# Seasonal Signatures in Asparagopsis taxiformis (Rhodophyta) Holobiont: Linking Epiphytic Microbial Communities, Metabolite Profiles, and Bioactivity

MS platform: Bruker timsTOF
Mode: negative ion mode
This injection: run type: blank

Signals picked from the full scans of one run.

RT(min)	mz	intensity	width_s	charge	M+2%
10.90	363.1852	2.0e3	112	-	-
10.90	311.1179	1.9e3	79	-	-
10.90	569.2828	1.8e3	28	-	-
10.90	554.3633	1.8e3	39	-	-
10.92	579.3581	2.8e4	76	-	-
10.92	594.3771	9.2e3	52	-	-
10.92	525.3111	4.8e3	79	-	-
10.92	549.3840	4.3e3	75	-	-
10.92	380.7146	4.1e3	35	-	-
10.92	397.3326	3.3e3	8	-	-
10.92	735.5279	2.6e3	67	-	-
10.92	561.4385	2.6e3	39	-	-
10.92	639.5210	2.3e3	33	-	-
10.92	640.2900	1.9e3	10	-	-
10.94	761.5789	5.6e3	67	1	40
10.94	788.6732	3.1e3	50	-	-
10.94	737.4713	2.6e3	46	-	-
10.94	653.5368	2.2e3	44	1	-
10.94	174.8412	1.9e3	49	-	-
10.94	171.1030	1.8e3	72	-	-
10.94	404.3281	1.8e3	60	-	-
10.94	671.3505	1.8e3	29	-	-
10.97	840.4778	2.8e4	39	1	37
10.97	642.5754	1.3e4	44	1	-
10.97	476.3872	6.9e3	65	-	-
10.97	547.4225	6.3e3	81	1	-
10.97	307.1962	3.9e3	69	-	-
10.97	664.4909	3.0e3	89	-	-
10.97	702.5450	2.3e3	43	-	-
10.97	367.1628	2.3e3	71	-	-
10.97	172.9107	2.2e3	83	-	-
10.97	433.2639	1.8e3	63	-	-
10.97	199.1706	1.7e3	72	-	-
10.99	533.4069	1.3e5	56	1	-
10.99	474.3882	8.4e4	67	-	-
10.99	484.3062	3.4e4	8	1	-
10.99	804.5010	2.4e4	30	1	13
10.99	785.6701	2.3e4	60	1	28
10.99	690.5808	9.4e3	60	-	-
10.99	831.6755	8.6e3	74	1	34
10.99	680.6200	6.9e3	37	1	-
10.99	715.6100	5.2e3	71	-	-
10.99	141.0171	4.8e3	50	-	-
10.99	359.0153	3.5e3	8	-	-
10.99	845.6368	2.6e3	45	-	-
10.99	760.6211	2.5e3	63	1	-
10.99	765.5563	2.4e3	43	-	-
10.99	746.3461	2.2e3	22	-	-
11.02	519.3912	3.0e5	89	1	13
11.02	617.4829	7.2e4	76	1	22
11.02	864.5220	2.4e4	32	1	16
11.02	580.3604	1.3e4	76	1	-
11.02	726.6255	5.5e3	36	1	-
11.02	172.8433	3.5e3	76	-	-
11.02	759.6182	2.9e3	60	-	-
11.02	418.3437	2.4e3	92	-	-
11.02	540.3292	1.8e3	47	-	-
11.02	288.7792	1.7e3	30	-	-
11.02	630.5099	1.6e3	20	-	-
11.02	531.3722	1.6e3	9	-	-
11.05	126.9052	1.4e5	128	-	-
11.05	687.5790	1.1e5	66	1	23
11.05	850.5064	3.7e4	31	1	13
11.05	328.2861	4.2e3	8	-	-
11.05	729.6268	3.8e3	41	1	-
11.05	320.9986	2.3e3	11	-	-
11.05	985.4297	2.3e3	19	-	-
11.05	724.4571	2.2e3	74	-	-
11.05	170.8452	1.9e3	79	-	-
11.07	282.2808	3.0e4	10	1	-
11.07	672.2738	7.2e3	10	1	-
11.07	161.1006	6.5e3	45	-	-
11.07	509.2619	6.1e3	120	-	-
11.07	127.0015	3.7e3	79	-	-
11.07	326.2705	3.5e3	11	-	-
11.07	717.6034	3.1e3	44	-	-
11.10	700.3249	7.6e4	10	1	6
11.10	676.2794	1.8e4	11	1	32
11.10	516.2879	9.3e3	11	1	-
11.10	476.2759	4.7e3	11	-	-
11.10	640.3027	4.7e3	10	-	-
11.10	496.2822	3.3e3	11	-	-
11.10	214.8353	3.1e3	130	-	-
11.10	550.3859	2.0e3	72	-	-
11.10	680.3183	1.9e3	11	-	-
11.10	703.2996	1.9e3	7	-	-
11.10	405.0372	1.8e3	7	-	-
11.10	999.4455	1.8e3	14	-	-
11.10	578.5164	1.8e3	10	-	-
11.10	766.5163	1.6e3	10	-	-
11.12	686.3091	1.9e5	11	1	6
11.12	663.4885	5.8e3	88	-	-
11.12	691.5813	2.7e3	73	-	-
11.12	144.9650	2.1e3	134	-	-
11.12	556.3030	2.1e3	9	-	-
11.12	582.3593	1.9e3	68	-	-
11.12	391.0220	1.9e3	9	-	-
11.14	728.5405	1.7e3	9	-	-
11.18	672.5785	1.9e3	17	-	-
11.20	469.4057	2.3e3	14	-	-
